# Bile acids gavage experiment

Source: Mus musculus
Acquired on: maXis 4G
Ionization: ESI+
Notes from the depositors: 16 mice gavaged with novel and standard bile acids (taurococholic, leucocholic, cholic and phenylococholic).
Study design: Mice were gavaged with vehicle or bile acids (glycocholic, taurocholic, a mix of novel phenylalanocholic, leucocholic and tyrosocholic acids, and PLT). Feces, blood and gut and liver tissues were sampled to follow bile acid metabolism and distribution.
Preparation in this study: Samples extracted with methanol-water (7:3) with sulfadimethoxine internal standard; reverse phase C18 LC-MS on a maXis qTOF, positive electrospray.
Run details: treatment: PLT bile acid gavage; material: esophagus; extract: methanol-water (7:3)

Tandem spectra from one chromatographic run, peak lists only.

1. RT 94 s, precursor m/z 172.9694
                  M/Z    Relative intensity
===========================================
               84.967                    85
               88.958                    65
              115.056                    42
              124.978                    91
              128.990                    39
              133.981                    51
              134.944                    83
              138.954                    85
              152.962                    55
              156.966                   100

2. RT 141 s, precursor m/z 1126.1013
                  M/Z    Relative intensity
===========================================
              188.071                   100
              189.075                    11
              205.097                    91
              205.143                     7
              206.100                    17
              209.078                     7
              227.086                     6
              228.082                     8
              727.837                     7
              922.011                    15

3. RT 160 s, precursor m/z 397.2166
                  M/Z    Relative intensity
===========================================
               84.086                    46
               86.103                    57
              102.058                    30
              129.105                   100
              130.090                    31
              147.114                    27
              185.165                    46
              187.108                    57
              202.080                    35
              226.118                    39

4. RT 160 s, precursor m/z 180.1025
                  M/Z    Relative intensity
===========================================
               91.057                     8
              102.053                    10
              103.026                     7
              103.057                   100
              104.063                    14
              119.075                     6
              120.083                    29
              123.954                     8
              170.972                     7
              174.988                    11

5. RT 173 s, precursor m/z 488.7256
                  M/Z    Relative intensity
===========================================
              120.084                   100
              129.069                    16
              177.104                    17
              191.116                    16
              255.143                    29
              272.176                    16
              276.134                    27
              343.205                    47
              428.861                    20
              458.232                    27

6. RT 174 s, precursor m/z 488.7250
                  M/Z    Relative intensity
===========================================
              101.076                    10
              120.085                   100
              187.109                    10
              191.121                    10
              205.097                    16
              255.144                    20
              276.134                    23
              343.212                    11
              446.857                    11
              458.233                     9

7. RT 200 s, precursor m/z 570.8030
                  M/Z    Relative intensity
===========================================
              102.059                    31
              104.057                    17
              129.104                   100
              213.088                    32
              215.147                    25
              226.115                    29
              240.133                    16
              244.128                    18
              344.135                    15
              388.289                    21

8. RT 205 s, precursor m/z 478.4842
                  M/Z    Relative intensity
===========================================
               86.103                    20
              102.060                    17
              120.084                    20
              129.106                   100
              173.095                    23
              209.093                    32
              213.088                    45
              226.120                    49
              240.134                    26
              244.128                    36

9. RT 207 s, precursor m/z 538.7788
                  M/Z    Relative intensity
===========================================
              102.058                    23
              104.058                    18
              129.106                   100
              147.116                    20
              213.087                    16
              226.118                    27
              240.138                    24
              243.130                    16
              244.131                    14
              480.484                    20

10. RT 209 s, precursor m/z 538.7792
                  M/Z    Relative intensity
===========================================
               84.088                    21
              102.060                    18
              104.056                    32
              129.105                   100
              147.115                    17
              201.089                    16
              215.139                    25
              226.118                    28
              244.130                    24
              475.321                    18

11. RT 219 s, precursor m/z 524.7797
                  M/Z    Relative intensity
===========================================
              136.079                    88
              171.151                    72
              172.158                    11
              175.121                    16
              199.145                   100
              230.118                    10
              344.179                    10
              362.213                    13
              425.719                     9
              522.203                     8

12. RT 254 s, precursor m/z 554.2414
                  M/Z    Relative intensity
===========================================
               86.103                     6
              158.132                     6
              348.110                     6
              494.214                     7
              500.208                    14
              518.222                    13
              519.227                     6
              536.231                    40
              537.238                    27
              554.243                   100

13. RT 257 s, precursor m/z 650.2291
                  M/Z    Relative intensity
===========================================
              516.187                     6
              534.202                    10
              536.252                     9
              552.206                    18
              554.242                   100
              555.249                    48
              556.245                    13
              558.240                     8
              572.244                    15
              573.254                     8

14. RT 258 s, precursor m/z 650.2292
                  M/Z    Relative intensity
===========================================
               86.108                     7
              536.226                     8
              552.205                    18
              554.243                   100
              555.247                    40
              556.242                    15
              557.245                    11
              570.204                    10
              572.252                    14
              573.257                     8

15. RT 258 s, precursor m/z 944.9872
                  M/Z    Relative intensity
===========================================
              126.020                    36
              216.143                    36
              433.164                    42
              462.275                    56
              480.280                    99
              560.263                    68
              576.201                    39
              601.485                    50
              855.855                    38
              944.993                   100

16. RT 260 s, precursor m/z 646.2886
                  M/Z    Relative intensity
===========================================
               88.046                     4
              236.114                     4
              484.651                     4
              536.242                     6
              554.244                   100
              555.249                    22
              556.243                     5
              571.240                     4
              572.253                    28
              573.256                    11

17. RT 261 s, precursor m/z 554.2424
                  M/Z    Relative intensity
===========================================
              148.007                     4
              500.213                     4
              518.221                    14
              519.226                     4
              536.233                    56
              537.239                    15
              538.234                     5
              554.245                   100

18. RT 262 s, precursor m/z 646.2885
                  M/Z    Relative intensity
===========================================
              504.151                     5
              536.247                    10
              552.231                    26
              554.242                   100
              555.249                    35
              556.243                    18
              572.252                    29
              573.257                    14
              602.421                     6
              644.006                     9

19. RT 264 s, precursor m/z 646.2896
                  M/Z    Relative intensity
===========================================
              119.055                     6
              185.103                     7
              552.236                    26
              554.242                   100
              555.253                    28
              556.254                    10
              567.837                     8
              571.241                    12
              572.254                    22
              644.011                     9

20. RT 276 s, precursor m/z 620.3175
                  M/Z    Relative intensity
===========================================
              331.956                    21
              333.152                    24
              334.926                    16
              393.968                    24
              413.969                    15
              455.987                    31
              475.993                    18
              477.985                    54
              540.001                   100
              558.008                    19

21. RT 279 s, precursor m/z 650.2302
                  M/Z    Relative intensity
===========================================
              554.245                   100
              555.248                    27
              556.241                    11
              557.248                     3
              560.252                     3
              572.257                    12

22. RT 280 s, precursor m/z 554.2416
                  M/Z    Relative intensity
===========================================
              148.006                     3
              484.246                     3
              500.210                     2
              502.259                     2
              518.220                     4
              520.271                     2
              536.237                    15
              537.236                     4
              538.239                     2
              554.244                   100

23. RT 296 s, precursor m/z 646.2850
                  M/Z    Relative intensity
===========================================
              110.074                     9
              135.004                    12
              352.936                     7
              440.363                     7
              451.805                     7
              497.210                     7
              536.237                     7
              554.242                   100
              555.245                    12
              572.254                     9

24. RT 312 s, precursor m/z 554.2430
                  M/Z    Relative intensity
===========================================
              115.967                    10
              117.961                     6
              135.006                    11
              275.926                     6
              370.876                     7
              388.898                     6
              401.957                     6
              518.228                     7
              536.228                    12
              554.243                   100

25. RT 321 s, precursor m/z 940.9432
                  M/Z    Relative intensity
===========================================
               86.102                    52
              120.084                   100
              135.004                    54
              189.085                    53
              207.117                    55
              216.060                    48
              303.166                    50
              462.263                    60
              756.383                    52
              759.591                    57

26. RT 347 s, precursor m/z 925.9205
                  M/Z    Relative intensity
===========================================
              120.082                     4
              227.114                     6
              690.868                     4
              752.535                     6
              761.713                     4
              801.092                     5
              843.234                     4
              922.011                   100
              923.023                    44
              924.002                    11

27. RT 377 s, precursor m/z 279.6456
                  M/Z    Relative intensity
===========================================
               86.101                    11
              104.112                    22
              125.003                    47
              172.953                    11
              180.958                     9
              181.027                     9
              184.076                   100
              190.966                    18
              216.976                    27
              240.100                    26

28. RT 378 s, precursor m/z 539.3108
                  M/Z    Relative intensity
===========================================
               86.102                     9
              104.114                    12
              146.985                    89
              164.991                     7
              184.073                    11
              240.096                     9
              337.276                    42
              338.282                    10
              483.243                   100
              503.192                     6

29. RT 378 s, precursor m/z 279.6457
                  M/Z    Relative intensity
===========================================
               86.101                    16
              104.111                    23
              125.004                    50
              181.028                    21
              184.074                   100
              190.963                    31
              198.965                    12
              213.929                    13
              216.979                    31
              240.105                    16

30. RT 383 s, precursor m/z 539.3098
                  M/Z    Relative intensity
===========================================
              104.110                    63
              146.983                     7
              184.073                     5
              240.098                     3
              337.270                     8
              473.198                     4
              483.245                   100
              484.250                    10
              502.326                     7
              539.315                     4

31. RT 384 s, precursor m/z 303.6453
                  M/Z    Relative intensity
===========================================
              104.111                    54
              112.995                    15
              125.003                    23
              149.015                    16
              172.952                    24
              184.074                   100
              190.963                    20
              216.981                    30
              228.978                    35
              240.100                    16

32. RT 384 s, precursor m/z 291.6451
                  M/Z    Relative intensity
===========================================
               91.061                    17
              104.110                    76
              112.994                    18
              125.002                    19
              162.948                    19
              180.961                    28
              184.076                   100
              190.962                    25
              210.973                    17
              216.979                    47

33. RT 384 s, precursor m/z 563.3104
                  M/Z    Relative intensity
===========================================
               86.102                     7
              104.110                   100
              146.986                     8
              184.075                    16
              361.267                     8
              473.194                     8
              502.334                     7
              507.243                    68
              508.247                    18
              551.329                     7

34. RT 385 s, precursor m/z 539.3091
                  M/Z    Relative intensity
===========================================
              104.112                    86
              146.982                     8
              184.077                     7
              337.273                     9
              439.218                     4
              483.246                   100
              484.245                     7
              502.262                     4
              502.338                     4
              520.345                     4

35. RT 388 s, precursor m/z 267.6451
                  M/Z    Relative intensity
===========================================
              112.994                    14
              125.004                    26
              162.945                    13
              172.953                    19
              181.028                    29
              184.073                   100
              190.963                    47
              198.971                    20
              216.982                    20
              240.102                    25

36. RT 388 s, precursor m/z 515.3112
                  M/Z    Relative intensity
===========================================
               86.098                     4
              104.109                     6
              146.985                    99
              164.993                     5
              184.074                     6
              240.100                    15
              313.274                    64
              314.285                     7
              459.250                   100
              460.255                     6

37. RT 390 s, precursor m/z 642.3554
                  M/Z    Relative intensity
===========================================
              106.067                     9
              140.070                    10
              152.071                    23
              188.094                    47
              220.043                    12
              339.286                   100
              340.293                    27
              540.298                    11
              558.312                    25
              559.326                    10

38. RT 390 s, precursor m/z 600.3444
                  M/Z    Relative intensity
===========================================
              106.072                    11
              122.063                    65
              134.064                    18
              140.073                    14
              152.073                    37
              184.069                    14
              188.092                   100
              220.037                    40
              276.063                    51
              516.306                    61

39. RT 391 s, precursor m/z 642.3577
                  M/Z    Relative intensity
===========================================
              140.074                    18
              152.072                    19
              170.080                    12
              188.092                    43
              220.037                    15
              294.068                    15
              339.287                   100
              340.293                    18
              540.308                    13
              558.316                    15

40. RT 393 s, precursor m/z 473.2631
                  M/Z    Relative intensity
===========================================
              120.969                     7
              195.004                     6
              313.272                    16
              314.284                     6
              353.267                     4
              364.966                     4
              415.224                    13
              433.232                   100
              434.237                     7
              467.211                     4

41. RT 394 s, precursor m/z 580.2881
                  M/Z    Relative intensity
===========================================
              104.111                   100
              162.950                     8
              216.978                    45
              437.195                    14
              449.191                    12
              467.195                     9
              475.218                    10
              478.257                    41
              534.288                    14
              580.290                    12

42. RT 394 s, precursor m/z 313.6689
                  M/Z    Relative intensity
===========================================
              104.110                    35
              112.992                    20
              131.004                    19
              149.015                    27
              184.074                   100
              190.965                    16
              216.979                    27
              228.977                    31
              240.097                    18
              246.991                    17

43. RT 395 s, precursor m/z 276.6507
                  M/Z    Relative intensity
===========================================
              104.112                    38
              112.995                    15
              131.002                    22
              180.955                    16
              184.074                   100
              190.963                    20
              198.966                    15
              216.979                    35
              228.979                    25
              258.039                    18

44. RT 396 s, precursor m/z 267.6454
                  M/Z    Relative intensity
===========================================
              104.111                    60
              112.995                    14
              125.003                    23
              131.004                    16
              149.014                    28
              184.074                   100
              190.963                    39
              198.967                    18
              216.979                    61
              228.978                    21

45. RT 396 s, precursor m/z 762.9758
                  M/Z    Relative intensity
===========================================
              104.111                    67
              105.114                     4
              459.247                    12
              496.338                    16
              497.340                     5
              515.810                     4
              518.318                   100
              519.321                    20
              520.331                     3
              762.985                     7

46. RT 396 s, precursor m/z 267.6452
                  M/Z    Relative intensity
===========================================
              104.111                    54
              112.995                    25
              131.003                    16
              149.013                    16
              162.948                    14
              172.953                    28
              184.075                   100
              190.964                    40
              216.979                    53
              228.979                    21

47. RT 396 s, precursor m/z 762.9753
                  M/Z    Relative intensity
===========================================
              104.111                   100
              105.114                    19
              184.072                    13
              459.241                    15
              496.333                    28
              497.343                     9
              510.338                     6
              518.318                    76
              519.317                    25
              611.194                     7

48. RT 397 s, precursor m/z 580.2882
                  M/Z    Relative intensity
===========================================
              104.111                   100
              184.073                    22
              216.981                    30
              273.002                    12
              437.195                    11
              449.197                    10
              467.208                    19
              475.213                    14
              478.259                    14
              534.282                    18

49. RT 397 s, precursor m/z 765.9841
                  M/Z    Relative intensity
===========================================
              104.112                    67
              105.114                     8
              459.250                    21
              496.340                    22
              497.343                     8
              518.317                   100
              519.333                    20
              520.322                     9
              524.929                     5
              547.973                     5

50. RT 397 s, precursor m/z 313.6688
                  M/Z    Relative intensity
===========================================
               86.101                     9
              104.110                    35
              112.994                     7
              131.007                    12
              149.014                    18
              167.022                    12
              184.074                   100
              216.983                    17
              228.980                    15
              240.096                    10

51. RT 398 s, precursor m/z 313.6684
                  M/Z    Relative intensity
===========================================
              104.111                    38
              112.996                    17
              149.015                    19
              162.948                    16
              184.075                   100
              190.963                    29
              216.978                    27
              228.976                    16
              240.098                    14
              244.029                    21

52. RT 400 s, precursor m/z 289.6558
                  M/Z    Relative intensity
===========================================
               86.102                    21
              104.111                    28
              112.993                    23
              136.934                    15
              149.014                    15
              184.074                   100
              190.964                    30
              216.979                    20
              228.983                    43
              246.991                    14

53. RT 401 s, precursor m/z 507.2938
                  M/Z    Relative intensity
===========================================
              104.110                    41
              184.075                    74
              246.988                    12
              337.273                    25
              338.274                    13
              339.280                    10
              475.214                   100
              476.212                    23
              496.339                    39
              497.341                     9

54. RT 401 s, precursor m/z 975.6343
                  M/Z    Relative intensity
===========================================
              104.113                    14
              184.076                    15
              339.280                     6
              459.240                     6
              480.302                     7
              496.339                   100
              497.342                    32
              498.356                     5
              518.339                     6
              519.318                     6

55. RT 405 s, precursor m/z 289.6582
                  M/Z    Relative intensity
===========================================
              104.112                    21
              125.002                    22
              149.021                    14
              172.953                    15
              184.074                   100
              190.962                    19
              214.942                    13
              228.982                    24
              240.101                    26
              256.005                    20

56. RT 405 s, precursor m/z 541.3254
                  M/Z    Relative intensity
===========================================
              104.111                    61
              105.115                     3
              146.981                     3
              184.074                     4
              339.286                     5
              475.212                     5
              483.250                     4
              485.261                   100
              486.264                    10
              504.343                     5

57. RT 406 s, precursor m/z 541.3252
                  M/Z    Relative intensity
===========================================
              104.111                    80
              146.982                    11
              184.070                    10
              339.282                     9
              475.210                     5
              480.483                     7
              483.243                     7
              485.260                   100
              486.260                    11
              539.319                    38

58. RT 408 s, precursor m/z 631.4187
                  M/Z    Relative intensity
===========================================
              134.997                     5
              317.172                    14
              318.182                     6
              335.187                   100
              336.194                    25
              341.201                     5
              353.198                    96
              354.208                    23
              483.181                     7
              595.397                     7

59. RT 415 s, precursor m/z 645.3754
                  M/Z    Relative intensity
===========================================
               81.024                    13
              122.065                    21
              140.075                    21
              152.074                    18
              188.093                    48
              206.106                     9
              341.303                   100
              342.305                    21
              560.332                    19
              561.337                    15

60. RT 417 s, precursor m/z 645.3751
                  M/Z    Relative intensity
===========================================
              122.067                    13
              134.059                    13
              152.075                    11
              188.090                    38
              206.102                    11
              220.036                    13
              341.304                   100
              342.309                    42
              542.319                    12
              560.330                    22

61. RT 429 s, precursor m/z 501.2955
                  M/Z    Relative intensity
===========================================
              195.004                     3
              341.301                    21
              443.250                    14
              461.262                   100
              462.266                     7
              477.227                     6
              495.241                     3

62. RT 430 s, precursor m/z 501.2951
                  M/Z    Relative intensity
===========================================
              120.970                     3
              146.004                     5
              176.995                     4
              341.307                    16
              342.307                     3
              443.251                    15
              461.261                   100
              462.266                     9
              477.230                     6
              495.240                     4

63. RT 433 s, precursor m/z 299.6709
                  M/Z    Relative intensity
===========================================
              104.111                    30
              112.993                    15
              125.008                    13
              131.003                    13
              172.952                    15
              184.074                   100
              190.966                    22
              198.969                    15
              216.978                    15
              228.982                    32

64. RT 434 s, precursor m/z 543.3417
                  M/Z    Relative intensity
===========================================
              104.111                    52
              146.985                     5
              341.300                     9
              477.228                     4
              487.277                   100
              488.280                     8
              506.360                     5
              524.364                     5
              543.345                     3

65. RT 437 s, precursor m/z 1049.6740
                  M/Z    Relative intensity
===========================================
              104.109                    18
              184.078                     9
              341.304                    16
              487.270                     8
              506.360                     9
              508.298                    13
              524.367                   100
              525.374                    46
              526.313                    16
              526.382                    10

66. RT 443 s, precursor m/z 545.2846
                  M/Z    Relative intensity
===========================================
              104.112                    36
              176.993                    12
              207.997                    66
              341.305                    38
              342.310                    10
              443.250                    33
              461.263                   100
              477.223                    10
              487.280                    41
              488.279                    22

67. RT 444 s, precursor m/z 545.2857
                  M/Z    Relative intensity
===========================================
              104.111                    18
              184.076                    10
              189.989                    13
              207.997                    37
              341.304                    41
              443.250                    29
              461.260                   100
              462.266                    10
              487.278                    36
              488.284                    11

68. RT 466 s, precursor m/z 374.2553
                  M/Z    Relative intensity
===========================================
               95.088                    19
              109.104                    19
              121.104                    16
              131.004                    39
              149.015                    49
              167.024                    43
              263.235                    21
              319.193                    22
              337.202                   100
              338.205                    15

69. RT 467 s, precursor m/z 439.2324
                  M/Z    Relative intensity
===========================================
               98.991                     5
              123.045                     6
              173.053                     4
              180.098                     4
              319.194                    39
              337.204                   100
              338.212                    16
              339.209                     6
              355.214                    24
              356.218                     5

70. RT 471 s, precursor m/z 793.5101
                  M/Z    Relative intensity
===========================================
              184.076                    18
              319.196                    14
              337.205                   100
              338.206                    23
              355.210                    16
              393.230                    89
              394.235                    24
              437.200                     8
              439.237                    34
              440.236                    13

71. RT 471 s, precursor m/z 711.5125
                  M/Z    Relative intensity
===========================================
              357.238                   100
              358.241                    21
              359.246                     3
              377.263                    14

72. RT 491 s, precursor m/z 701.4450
                  M/Z    Relative intensity
===========================================
              184.074                    33
              373.209                   100
              374.213                    25
              375.218                     3

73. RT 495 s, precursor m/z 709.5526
                  M/Z    Relative intensity
===========================================
              177.111                     4
              184.074                    43
              195.099                     7
              351.228                    11
              353.264                    63
              354.273                    14
              377.265                    14
              379.280                   100
              380.282                    14
              381.290                     5

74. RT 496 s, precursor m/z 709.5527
                  M/Z    Relative intensity
===========================================
              184.074                    39
              185.078                     9
              349.212                    20
              350.213                    20
              351.232                    19
              352.229                     9
              353.263                   100
              354.268                    20
              379.280                    95
              380.287                    20

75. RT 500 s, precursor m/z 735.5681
                  M/Z    Relative intensity
===========================================
              184.075                    72
              185.078                     7
              321.165                     4
              373.217                     6
              377.265                    13
              378.271                     4
              379.280                   100
              380.284                    17
              381.288                     8

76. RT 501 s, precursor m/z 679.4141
                  M/Z    Relative intensity
===========================================
              184.074                     7
              321.128                     3
              321.236                     3
              325.208                    64
              326.211                     7
              337.209                     3
              349.204                     3
              373.204                     7
              379.283                     4
              679.418                   100

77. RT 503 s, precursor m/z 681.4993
                  M/Z    Relative intensity
===========================================
              323.148                     4
              325.210                   100
              326.211                    25
              327.213                     4
              349.211                     4
              376.230                     7
              379.291                     3
              401.257                     4
              679.423                    13

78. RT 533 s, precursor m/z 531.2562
                  M/Z    Relative intensity
===========================================
              149.102                     6
              233.046                     8
              251.129                     8
              313.126                     7
              319.114                    14
              327.221                    19
              375.168                    43
              376.167                     7
              483.339                     6
              531.258                   100

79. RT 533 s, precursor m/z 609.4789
                  M/Z    Relative intensity
===========================================
              167.106                     8
              184.077                    32
              273.107                     8
              277.105                     8
              293.137                     7
              325.207                     7
              327.224                   100
              328.231                     7
              329.250                     8
              509.273                    11

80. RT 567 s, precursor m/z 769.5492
                  M/Z    Relative intensity
===========================================
              103.085                    12
              133.107                    10
              137.066                     9
              184.074                   100
              269.230                    10
              341.315                    12
              624.491                     7
              626.519                     7
              627.531                    30
              628.534                     8

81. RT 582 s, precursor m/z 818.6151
                  M/Z    Relative intensity
===========================================
              133.093                     6
              184.073                   100
              185.079                    21
              270.983                     6
              360.312                     6
              481.282                    98
              482.289                    32
              645.480                     7
              721.480                     6
              780.571                     8

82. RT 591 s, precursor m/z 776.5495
                  M/Z    Relative intensity
===========================================
              146.983                    40
              164.008                    12
              184.077                   100
              308.303                    11
              311.222                     8
              385.272                    18
              507.151                     8
              575.502                    10
              597.483                    23
              721.491                    13

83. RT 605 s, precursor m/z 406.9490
                  M/Z    Relative intensity
===========================================
              135.005                   100
              163.073                    10
              184.074                     7
              191.107                     6
              229.123                     8
              237.114                     9
              241.929                     6
              270.981                     8
              325.146                     6
              405.181                     8

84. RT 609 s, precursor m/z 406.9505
                  M/Z    Relative intensity
===========================================
              134.020                     6
              135.005                   100
              180.074                     6
              184.072                     7
              221.114                    10
              237.114                    21
              253.098                     6
              270.981                     8
              335.177                     6
              405.186                    10

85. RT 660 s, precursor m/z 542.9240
                  M/Z    Relative intensity
===========================================
              135.007                   100
              179.114                     6
              181.080                     6
              195.101                    14
              256.263                    12
              257.267                    12
              270.981                    12
              284.301                    18
              311.288                    14
              383.216                     7

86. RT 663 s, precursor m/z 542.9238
                  M/Z    Relative intensity
===========================================
              132.988                     7
              135.006                   100
              137.010                     7
              181.080                     8
              256.261                    15
              261.151                     7
              270.971                    16
              283.263                     8
              311.292                    13
              541.290                     7

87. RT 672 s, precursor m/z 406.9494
                  M/Z    Relative intensity
===========================================
              135.007                   100
              161.053                     6
              193.085                     8
              200.958                    10
              237.106                    14
              270.977                     6
              305.133                     7
              346.130                     7
              347.185                    12
              405.195                    10

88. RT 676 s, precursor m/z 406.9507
                  M/Z    Relative intensity
===========================================
              134.020                    16
              135.005                   100
              135.122                     7
              172.974                     7
              175.034                     7
              200.959                     7
              235.126                     8
              237.101                    12
              249.145                    10
              405.213                    10

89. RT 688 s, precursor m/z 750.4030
                  M/Z    Relative intensity
===========================================
              134.997                     4
              159.139                     4
              179.065                     4
              270.975                    18
              271.991                     4
              709.380                   100
              710.383                    48
              711.377                    58
              712.381                    20
              713.371                     8

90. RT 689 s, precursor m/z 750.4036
                  M/Z    Relative intensity
===========================================
              135.005                     9
              226.955                     8
              270.976                    10
              295.157                     3
              351.181                     4
              693.339                     3
              709.376                   100
              710.381                    38
              711.375                    37
              712.378                    12

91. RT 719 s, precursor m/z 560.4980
                  M/Z    Relative intensity
===========================================
              116.055                     8
              135.008                    12
              175.038                    10
              179.065                     7
              219.094                     6
              226.954                     6
              331.250                     6
              353.193                     7
              557.468                     8
              560.497                   100

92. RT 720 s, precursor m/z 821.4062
                  M/Z    Relative intensity
===========================================
              176.066                     8
              179.073                     6
              184.072                     8
              185.053                     7
              239.099                     8
              685.430                   100
              686.378                    10
              686.436                    51
              687.428                     6
              687.460                     9

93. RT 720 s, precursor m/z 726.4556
                  M/Z    Relative intensity
===========================================
              685.430                   100
              686.436                    42
              687.439                    11

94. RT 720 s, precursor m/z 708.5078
                  M/Z    Relative intensity
===========================================
              495.261                    69
              496.262                    25
              551.323                   100
              552.324                    23
              607.385                   100
              608.392                    30
              609.398                    11
              663.451                    89
              664.450                    37
              665.458                    11

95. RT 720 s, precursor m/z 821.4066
                  M/Z    Relative intensity
===========================================
              203.033                     6
              226.946                    11
              300.016                     7
              369.168                     7
              640.606                     6
              685.431                   100
              686.432                    52
              687.454                     9
              703.434                     6
              755.371                     6

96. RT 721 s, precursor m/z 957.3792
                  M/Z    Relative intensity
===========================================
              226.950                   100
              237.109                     6
              293.133                    32
              293.166                    16
              294.141                     5
              295.149                    76
              296.152                     9
              297.170                     7
              685.436                     5
              686.430                     7

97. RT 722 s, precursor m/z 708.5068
                  M/Z    Relative intensity
===========================================
              495.261                    65
              496.266                    20
              551.325                   100
              552.324                    31
              607.387                    93
              608.393                    31
              609.397                    13
              663.447                    55
              664.451                    36
              665.458                    13

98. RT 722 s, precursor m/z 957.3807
                  M/Z    Relative intensity
===========================================
              226.950                    72
              227.953                     7
              291.112                     7
              291.154                     7
              291.176                     7
              293.132                    27
              294.938                     7
              295.149                   100
              296.151                    22
              297.150                    12

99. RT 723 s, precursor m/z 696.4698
                  M/Z    Relative intensity
===========================================
              123.045                    11
              135.003                    28
              176.069                     9
              226.952                    19
              251.124                     7
              270.972                    14
              311.292                    11
              560.496                   100
              561.502                    31
              562.503                     8

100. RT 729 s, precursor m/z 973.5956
                  M/Z    Relative intensity
===========================================
              137.059                    10
              226.952                    11
              270.977                    10
              307.151                    18
              309.131                    30
              309.165                    23
              311.144                   100
              311.180                    15
              312.144                    21
              430.910                    12
